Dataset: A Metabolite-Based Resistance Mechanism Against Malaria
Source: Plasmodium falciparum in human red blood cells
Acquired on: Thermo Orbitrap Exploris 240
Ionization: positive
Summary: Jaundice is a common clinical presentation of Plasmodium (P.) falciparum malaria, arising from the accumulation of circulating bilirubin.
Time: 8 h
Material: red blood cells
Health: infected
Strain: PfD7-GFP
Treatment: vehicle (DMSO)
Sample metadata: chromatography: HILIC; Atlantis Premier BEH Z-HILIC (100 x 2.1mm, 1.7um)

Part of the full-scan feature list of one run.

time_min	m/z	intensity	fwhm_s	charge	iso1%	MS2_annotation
5.60	139.1188	5.2e6	7	-	-
5.60	74.0963	5.6e5	6	-	-
5.63	287.1960	8.9e5	13	1	14
5.66	144.1016	5.5e7	11	1	0
5.66	265.1113	1.0e7	26	1	12	Thiamine, C12H17N4OS [M]+
5.66	176.1278	6.3e5	9	-	-	C8H18NO3+
5.68	145.1049	4.2e6	13	1	5
5.68	74.0963	5.8e5	6	-	-
5.71	132.1017	1.4e7	5	-	-
5.71	182.0574	7.6e5	13	-	-
5.73	118.0860	2.1e6	4	-	-
5.80	176.1278	1.1e6	8	1	9	C8H18NO3+
5.85	118.0860	5.1e7	6	-	-
5.88	205.0968	4.3e6	13	1	13	Tryptophan, C11H12N2O2 [M+H]+
5.88	188.0703	2.4e6	13	1	13
5.90	119.0893	2.7e6	7	-	-
5.90	176.1390	1.2e6	7	-	-
5.90	156.0418	6.0e5	7	-	-
5.93	354.1168	6.2e6	29	1	13
5.99	118.0860	8.3e7	12	-	-
6.01	229.1543	5.8e6	31	1	12	C11H21N2O3+
6.02	316.1610	8.5e6	18	1	13
6.02	361.2188	7.5e5	20	1	17	C14H29N6O5+
6.02	118.0833	6.4e5	10	-	-
6.04	338.1429	2.2e6	21	1	12
6.04	176.1390	1.5e6	14	-	-
6.04	299.1345	7.3e5	17	1	15	C12H19N4O5+
6.05	235.1649	2.0e6	14	1	9
6.05	74.0963	1.1e6	6	-	-
6.07	118.0860	7.5e7	6	1	6
6.08	156.0719	6.4e5	5	-	-
6.10	74.0963	1.4e6	5	-	-
6.10	162.1235	7.8e5	7	1	6	C6H16N3O2+
6.13	119.0893	4.3e6	6	1	2
6.13	150.0581	1.9e6	6	-	-	Methionine, C5H11NO2S [M+H]+
6.13	144.1017	7.5e5	19	-	-
6.16	177.1343	1.5e6	8	1	7
6.17	74.0963	1.6e6	6	-	-
6.19	188.1278	4.3e6	12	1	0	C9H18NO3+
6.19	179.0045	6.2e5	11	1	6
6.25	150.0581	3.3e6	11	1	5	Methionine, C5H11NO2S [M+H]+
6.25	132.1017	9.8e5	68	-	-	C6H14NO2+
6.25	248.1489	9.0e5	8	1	11	CAR 4:0;O, C11H21NO5 [M+H]+
6.27	74.0963	1.9e6	6	-	-
6.27	156.0719	1.7e6	13	-	-
6.28	146.1173	2.5e6	3	-	-	C7H16NO2+
6.30	176.1278	2.8e6	10	1	9	C8H18NO3+
6.34	146.1173	1.8e7	5	-	-	C7H16NO2+
6.38	74.0963	2.4e6	9	-	-
6.38	138.0548	6.8e5	14	1	8	C7H8NO2+
6.41	146.1173	2.3e7	9	1	0	C7H16NO2+
6.41	74.0963	2.5e6	7	-	-
6.41	147.1206	1.8e6	13	1	3
6.47	74.0963	3.0e6	7	-	-
6.51	111.0915	8.9e5	31	-	-	C6H11N2+
6.59	74.0963	3.4e6	9	-	-
6.59	111.0914	9.4e5	5	-	-	C6H11N2+
6.62	74.0963	3.5e6	4	-	-
6.62	146.0922	1.1e6	7	1	5	C5H12N3O2+
6.65	74.0963	3.6e6	16	-	-
6.67	176.1278	6.0e6	4	-	-	C8H18NO3+
6.67	118.0860	1.2e6	6	-	-
6.68	111.0915	8.9e5	20	-	-	C6H11N2+
6.71	118.0861	2.1e6	5	-	-
6.73	241.1543	1.1e7	47	1	13	C12H21N2O3+
6.73	176.1278	8.8e6	6	1	9	C8H18NO3+
6.73	160.0966	6.0e5	4	-	-
6.75	130.0860	2.4e6	6	-	-	C6H12NO2+
6.78	118.0861	9.7e6	5	-	-
6.79	123.1028	1.4e6	5	-	-
6.81	130.0861	9.3e6	4	-	-	C6H12NO2+
6.82	118.0861	1.4e7	5	-	-
6.82	202.0529	4.0e6	11	1	0	C8H12NO3S+
6.82	272.1060	7.4e5	13	1	11	C11H18N3O3S+
6.84	130.0860	1.2e7	4	-	-
6.85	123.1028	2.4e6	7	-	-
6.87	72.0806	3.6e6	7	1	5
6.88	130.0860	1.4e7	3	-	-
6.90	118.0860	2.0e7	6	1	5
6.91	130.0860	1.6e7	5	1	7
6.91	74.0963	2.8e6	4	-	-
6.93	118.0861	1.8e7	6	1	6
6.93	198.0524	6.7e5	8	1	9
6.94	130.0860	1.7e7	5	1	7
6.94	72.0806	3.8e6	7	-	-
6.94	123.1028	2.3e6	7	-	-
6.94	116.0704	1.0e6	4	1	9
6.94	182.0784	5.8e5	6	1	7
6.96	160.0965	8.8e6	11	1	0	C7H14NO3+
6.96	74.0963	3.1e6	6	-	-
6.96	161.0999	7.2e5	6	1	4
7.01	204.1420	1.7e6	6	1	5
7.02	203.1387	1.7e7	6	1	0
7.02	116.0704	1.3e7	4	-	-
7.02	74.0963	4.1e6	7	-	-
7.02	121.0871	2.8e6	4	-	-
7.07	116.0704	2.7e7	3	1	6
7.08	121.0871	7.3e6	6	-	-
7.10	74.0963	3.8e6	6	-	-
7.10	174.1122	3.0e6	10	1	9	C8H16NO3+
7.14	121.0871	7.3e6	6	-	-
7.16	70.0650	2.6e6	10	-	-
7.17	116.0704	4.5e7	8	1	6
7.17	74.0963	4.0e6	6	1	5
7.22	111.0915	1.0e6	7	-	-	C6H11N2+
7.25	74.0963	5.6e6	4	-	-
7.30	74.0963	5.9e6	4	-	-
7.30	111.0915	1.1e6	6	1	7	C6H11N2+
7.31	74.0963	5.8e6	7	-	-
7.34	255.0973	6.0e5	8	1	11	C11H15N2O5 [M]+
7.36	144.1017	6.0e5	6	1	7	C7H14NO2+
7.39	84.9111	1.4e6	5	-	-
7.39	86.9085	5.6e5	6	-	-
7.42	111.0915	1.0e6	5	-	-	C6H11N2+
7.44	84.9110	1.6e6	6	-	-
7.44	86.9084	6.2e5	5	-	-
7.45	74.0963	6.5e6	8	-	-
7.47	146.1650	6.5e5	7	-	-	spermidine, C7H19N3 [M+H]+
7.48	203.2227	6.5e5	7	1	11	Spermine, C10H26N4 [M+H]+
7.50	229.1543	1.9e7	5	1	12
7.50	162.1122	1.8e7	5	1	0	C7H16NO3+
7.50	163.1155	1.5e6	5	1	3
7.50	267.1102	9.3e5	5	1	11
7.51	200.0681	2.9e6	5	1	7
7.54	182.0809	1.6e6	8	1	10	C9H11NO3 [M+H]+
7.54	279.1101	5.8e5	7	1	12
7.58	122.9243	1.2e7	3	-	-
7.61	124.9224	2.5e6	6	-	-
7.65	262.1281	1.2e6	5	1	11	CAR 4:1;O2, C11H19NO6 [M+H]+
7.71	290.8468	3.7e7	11	1	3
7.71	122.9243	2.6e7	11	1	1
7.71	206.8855	1.7e7	11	1	2
7.71	458.7692	9.4e6	10	1	5
7.71	542.7304	6.4e6	11	1	7
7.71	374.8079	6.0e6	10	1	4
7.71	626.6915	3.1e6	11	1	8
7.71	104.0704	2.6e6	5	1	4	gamma-Aminobutyric acid, C4H9NO2 [M+H]+
7.71	79.9895	2.0e6	15	1	2
7.71	710.6527	1.7e6	11	1	10
7.71	176.1278	1.4e6	4	-	-	C8H18NO3+
7.71	294.8430	1.2e6	11	1	4
7.71	794.6138	9.7e5	12	1	19
7.73	462.7651	6.9e5	10	1	5
7.73	546.7261	6.8e5	10	1	7
7.75	131.1176	3.7e6	3	-	-	1-Piperazineethanol, C6H14N2O [M+H]+
7.79	74.0963	2.7e6	6	-	-
7.82	132.1017	6.4e5	56	-	-	C6H14NO2+
7.85	203.2227	2.0e6	29	1	0	Spermine, C10H26N4 [M+H]+
7.90	162.1122	1.2e6	8	1	9	C7H16NO3+
7.92	74.0963	5.9e6	7	-	-
7.92	146.1649	1.3e6	29	-	-	spermidine, C7H19N3 [M+H]+
7.93	144.1017	5.8e5	12	1	10	C7H14NO2+
7.96	229.1543	8.7e5	13	1	12
7.98	111.0915	9.3e5	19	-	-	C6H11N2+
7.99	241.1543	6.5e5	29	1	14	C12H21N2O3+
8.02	74.0963	6.5e6	9	-	-
8.02	192.1227	1.5e6	7	1	9	C8H18NO4+
8.13	74.0963	7.1e6	4	1	0
8.15	111.0914	9.7e5	6	-	-	C6H11N2+
8.22	74.0963	7.2e6	8	-	-
8.24	305.1477	6.6e5	21	-	-
8.27	176.1279	3.6e6	8	1	9	C8H18NO3+
8.29	187.1074	6.8e5	5	1	8
8.35	713.0659	1.8e6	6	1	8
8.35	709.0718	7.5e5	6	1	8
8.36	711.0688	1.5e6	6	1	9
8.36	717.0598	7.4e5	6	1	6
8.39	80.9476	6.8e5	3	-	-
8.42	64.0156	4.5e6	4	-	-
8.42	82.9447	2.1e6	3	-	-
8.44	74.0963	5.1e6	6	-	-
8.44	314.7788	1.5e6	4	-	-
8.44	196.8647	1.1e6	4	-	-
8.44	198.8618	1.0e6	5	-	-
8.44	316.7758	9.4e5	4	-	-
8.44	312.7818	9.2e5	4	-	-
8.44	430.6958	7.9e5	4	-	-
8.44	432.6929	7.9e5	4	-	-
8.46	80.9476	1.3e7	5	-	-
8.46	90.9764	9.9e6	4	-	-
8.46	82.9447	4.3e6	5	-	-
8.46	206.8935	2.2e6	5	-	-
8.46	208.8906	1.5e6	5	-	-
8.46	324.8076	8.5e5	4	-	-
8.46	322.8105	6.4e5	4	-	-
8.47	90.9764	1.9e7	4	-	-
8.47	402.8237	1.1e6	5	-	-
8.47	274.8809	9.9e5	5	-	-
8.47	400.8267	9.8e5	5	-	-
8.47	468.8139	8.2e5	5	-	-
8.47	332.8393	8.0e5	4	-	-
8.47	470.8109	7.9e5	5	-	-
8.47	334.8364	7.8e5	4	-	-
8.47	392.7949	6.9e5	5	-	-
8.47	276.8779	6.7e5	5	-	-
8.47	528.7694	5.6e5	4	-	-
8.49	216.9223	1.8e7	6	1	3
8.49	64.0156	1.7e7	6	1	3
8.49	284.9096	3.0e6	6	1	3
8.49	410.8555	2.3e6	6	1	5
8.49	342.8681	2.1e6	6	1	3
8.49	478.8427	1.6e6	5	1	6
8.49	546.8300	1.3e6	6	1	10
8.49	148.9349	7.1e5	5	-	-
8.49	536.8012	6.8e5	5	-	-
8.49	538.7982	6.4e5	5	-	-
8.50	352.8969	5.7e6	6	1	4
8.50	420.8843	5.0e6	6	1	6
8.50	488.8715	3.8e6	6	1	6
8.50	614.8171	9.9e5	6	1	7
8.50	682.8045	6.9e5	6	1	8
8.52	226.9511	5.8e7	7	1	3
8.52	90.9764	2.6e7	6	1	1
8.52	158.9638	1.2e7	7	1	2
8.52	294.9384	9.7e6	6	1	4
8.52	556.8587	2.3e6	6	1	10
8.52	624.8460	1.7e6	7	1	10
8.52	692.8333	1.1e6	7	1	10
8.52	760.8205	6.4e5	8	1	15
8.53	362.9257	1.2e7	7	1	5
8.53	430.9130	8.8e6	7	1	7
8.53	498.9003	5.5e6	7	1	8
8.53	566.8875	3.4e6	8	1	8
8.53	634.8748	2.0e6	7	1	11
8.53	702.8621	1.3e6	7	1	12
8.53	770.8492	6.9e5	8	1	11
8.56	64.0156	1.2e7	6	-	-
8.59	64.0156	8.3e6	5	-	-
8.61	203.2227	9.7e5	15	1	11	Spermine, C10H26N4 [M+H]+
8.62	111.0914	9.1e5	6	-	-	C6H11N2+
8.62	146.1649	6.9e5	7	1	9	spermidine, C7H19N3 [M+H]+
8.67	111.0914	1.1e6	7	1	7	C6H11N2+
8.73	74.0963	9.0e6	5	1	0
8.75	261.1441	9.1e5	7	1	12	gamma-Glutamylleucine, C11H20N2O5 [M+H]+
8.79	111.0914	1.0e6	16	-	-	C6H11N2+
8.81	74.0963	9.2e6	5	-	-
8.86	74.0963	9.3e6	6	-	-
8.90	74.0963	8.4e6	5	-	-
8.92	132.0764	1.8e7	4	-	-	Creatine, C4H9N3O2 [M+H]+
8.92	132.0656	2.3e6	9	1	5
8.93	262.1281	7.9e5	6	1	11	CAR 4:1;O2, C11H19NO6 [M+H]+
8.99	133.0797	1.4e6	10	1	2
8.99	90.0547	1.2e6	6	-	-	C3H8NO2+
9.03	132.0765	3.2e7	5	1	0	Creatine, C4H9N3O2 [M+H]+
9.03	154.0584	2.5e6	8	1	4
9.04	263.1458	3.4e6	7	1	8
9.04	170.0323	2.3e6	9	1	4
9.04	285.1276	9.3e5	7	1	10
9.07	132.0765	3.0e7	4	1	0
9.07	90.0547	1.7e6	7	1	3	C3H8NO2+
9.12	74.0963	9.1e6	16	-	-
9.13	120.0653	7.8e5	5	-	-	C4H10NO3+
9.18	74.0963	9.2e6	5	-	-
9.18	111.0914	8.9e5	19	-	-	C6H11N2+
9.19	120.0652	1.3e6	4	1	5	C4H10NO3+
9.35	111.0914	9.3e5	4	-	-	C6H11N2+
9.41	74.0963	1.1e7	21	1	5
9.46	74.0963	1.0e7	5	-	-
9.47	279.6857	8.1e5	16	2	32
9.55	283.0694	5.7e5	6	1	12
9.58	261.0875	1.7e7	8	1	8	C8H18N2O4S [M+Na]+
9.58	277.0613	1.1e7	8	1	8
9.58	166.0529	6.0e5	8	1	9	Methionine sulfoxide, C5H11NO3S [M+H]+
9.60	499.1857	1.0e7	17	1	17
9.60	533.1233	3.0e6	15	-	-
9.60	535.1182	1.4e6	15	1	17
9.61	737.2839	9.7e6	15	1	28
9.61	771.2216	1.6e6	15	-	-
9.61	737.7854	8.4e5	6	1	37
9.61	404.1511	6.8e5	10	-	-
9.63	515.1595	4.9e6	15	1	18	C16H36KN4O8S2+
9.63	239.0958	2.3e6	11	-	-
9.64	753.2578	2.9e6	14	1	24
9.64	279.0595	6.9e5	8	-	-
9.64	734.2767	6.0e5	12	2	55
9.66	74.0964	2.2e6	5	-	-
9.67	773.2167	9.8e5	13	-	-
9.67	79.4785	8.8e5	9	-	-
9.69	239.0890	9.3e5	8	-	-
9.69	241.1125	8.6e5	12	-	-
9.69	768.2125	7.9e5	12	1	37
9.71	239.1182	1.4e6	9	-	-
9.71	477.2220	5.9e5	13	-	-
9.72	715.3019	2.7e7	10	1	28
9.74	239.1056	7.4e8	10	1	9
9.74	477.2038	1.7e8	10	1	17	C16H37N4O8S2+
9.74	240.1024	4.0e6	10	-	-
9.74	240.1053	3.3e6	11	-	-
9.74	834.3510	1.7e6	9	2	76
9.74	853.3286	8.9e5	6	2	63
9.74	534.1218	6.4e5	16	-	-
9.75	530.1151	2.0e6	14	1	22
9.75	772.2223	8.6e5	13	-	-
9.75	845.3417	6.8e5	12	2	101
9.77	132.1017	7.5e5	16	-	-
9.78	284.1633	5.1e6	19	-	-
9.80	74.0963	8.1e6	4	1	4
9.81	283.1429	4.6e6	8	1	10
9.81	111.0914	8.0e5	5	-	-
9.83	297.1586	1.1e6	6	1	9
9.91	74.0962	9.7e6	6	-	-
9.91	220.1052	5.7e5	8	1	9
9.94	198.1233	7.3e6	15	1	10
9.95	130.0496	3.3e6	5	-	-
10.00	212.1390	5.7e5	9	1	10	C10H18N3O2+
10.01	147.0762	2.6e7	9	1	6
10.01	130.0496	4.7e6	6	1	5
10.01	169.0580	1.7e6	8	1	5
10.01	185.0319	8.6e5	8	1	6
10.04	74.0963	8.8e6	7	-	-
10.10	74.0962	9.0e6	5	-	-
10.14	74.0963	9.0e6	4	-	-
10.17	74.0963	9.7e6	9	-	-
10.18	133.0606	3.5e6	4	-	-
10.18	111.0914	7.5e5	22	-	-	C6H11N2+
10.21	133.0605	4.9e6	6	1	4
10.24	258.1097	7.2e6	7	1	9	C8H21NO6P+
10.24	133.0605	5.1e6	5	1	4
10.26	280.0916	9.1e5	6	1	8	C8H20NO6P [M+Na]+
10.26	111.0914	7.3e5	25	-	-	C6H11N2+
10.26	296.0655	6.0e5	6	1	9
10.27	106.0496	9.1e5	7	1	4
10.29	74.0963	9.7e6	6	1	4
10.46	74.0963	9.0e6	5	1	0
10.52	74.0963	9.4e6	6	-	-
10.57	74.0963	8.9e6	6	-	-
10.57	231.0971	1.7e6	9	1	10
10.64	230.1131	6.0e5	8	1	10	C9H16N3O4+
10.72	195.0794	8.2e5	8	1	6	C6H15N2O3S+
10.75	74.0963	9.0e6	15	1	0
10.84	176.1027	6.8e5	9	1	8	Citrulline, C6H13N3O3 [M+H]+
10.93	203.1499	7.3e5	6	1	9	C8H19N4O2+
10.95	74.0963	8.2e6	10	1	4
10.98	198.1234	1.1e6	10	1	9
11.00	148.0602	1.7e7	7	1	0	glutamic acid, C5H9NO4 [M+H]+
11.00	130.0497	1.3e6	7	1	6
11.00	149.0635	9.7e5	7	1	2
11.00	153.0769	6.2e5	8	-	-
11.01	417.1974	3.0e6	7	1	17
11.07	375.2232	1.5e6	9	1	16
11.10	74.0963	8.2e6	3	-	-
11.21	74.0963	8.4e6	8	-	-
11.24	74.0963	8.1e6	5	-	-
11.29	347.0934	1.4e6	7	1	10	C10H23N2O7S2+
11.32	74.0963	8.2e6	4	1	4
11.34	308.0905	6.1e6	8	1	11
11.34	330.0724	7.4e5	9	1	10
11.37	74.0963	9.1e6	5	-	-
11.45	74.0963	8.0e6	4	-	-
11.48	74.0963	8.6e6	4	-	-
11.61	74.0963	8.6e6	14	-	-
11.71	369.2489	2.7e6	19	1	19	C18H33N4O4+
11.71	185.1281	6.3e5	13	2	20
11.78	74.0962	1.4e7	8	1	6
11.80	206.1515	3.2e6	24	2	22
11.82	111.0914	1.6e6	30	1	6	C6H11N2+
11.82	115.1227	5.9e5	29	1	8	C6H15N2+
11.83	357.2489	2.5e7	10	1	19
11.85	74.0963	2.1e7	19	1	0
11.85	179.1281	5.6e6	9	2	19
11.86	349.0537	8.7e6	15	1	12	Inosine-5'-monophosphate, C10H13N4O8P [M+H]+
11.86	371.0355	7.9e5	18	-	-
11.86	137.0455	6.4e5	15	1	7
11.89	134.0445	7.8e5	7	1	5	Aspartic acid, C4H7NO4 [M+H]+
12.09	254.9933	7.3e5	8	1	8
12.11	156.0765	1.5e7	9	1	7	histidine, C6H9N3O2 [M+H]+
12.11	162.0966	3.7e6	8	-	-
12.20	74.0963	1.1e7	6	-	-
12.22	189.1594	2.3e7	9	1	0	Nepsilon,nepsilon,nepsilon-trimethyllysine, C9H20N2O2 [M+H]+
12.22	190.1627	2.2e6	9	1	5
12.25	123.0550	2.3e6	9	-	-
12.26	74.0963	1.0e7	7	-	-
12.28	73.7910	1.1e6	3	-	-
12.31	664.1154	3.0e7	7	1	24
12.31	123.0551	7.6e6	4	-	-
12.31	686.0973	7.0e5	12	1	26
12.34	225.1264	7.1e5	8	1	9
12.35	123.0551	8.5e6	9	1	7
12.35	586.3367	9.2e5	14	2	64
12.37	74.0963	9.4e6	6	-	-
12.37	246.1809	2.2e6	5	-	-	C11H24N3O3+
12.37	484.2759	1.6e6	13	1	24
12.42	242.6416	4.3e6	9	2	24
12.43	246.1808	2.9e6	6	1	12	C11H24N3O3+
12.45	74.0963	1.1e7	8	-	-
12.46	123.0551	4.8e6	5	-	-
12.49	74.0963	1.2e7	7	-	-
12.59	74.0963	1.1e7	7	1	0
12.59	123.0551	2.6e6	5	-	-
12.68	276.1186	6.3e5	7	1	12	C10H18N3O6+
12.73	74.0963	1.1e7	10	-	-
12.76	74.0963	1.1e7	5	-	-
12.82	184.9852	7.9e5	341	-	-
12.85	175.1186	1.4e6	3	-	-	Arginine, C6H14N4O2 [M+H]+
12.88	244.1652	1.2e6	7	1	12
12.90	74.0963	1.1e7	9	-	-
12.94	399.1440	1.0e6	8	1	16	S-adenosyl-L-methionine, C15H22N6O5S [M+H]+
13.00	473.1190	6.3e6	7	1	14	C14H27N4O10P2+
13.08	175.1186	9.4e7	6	1	7
13.08	181.1387	7.4e6	6	-	-
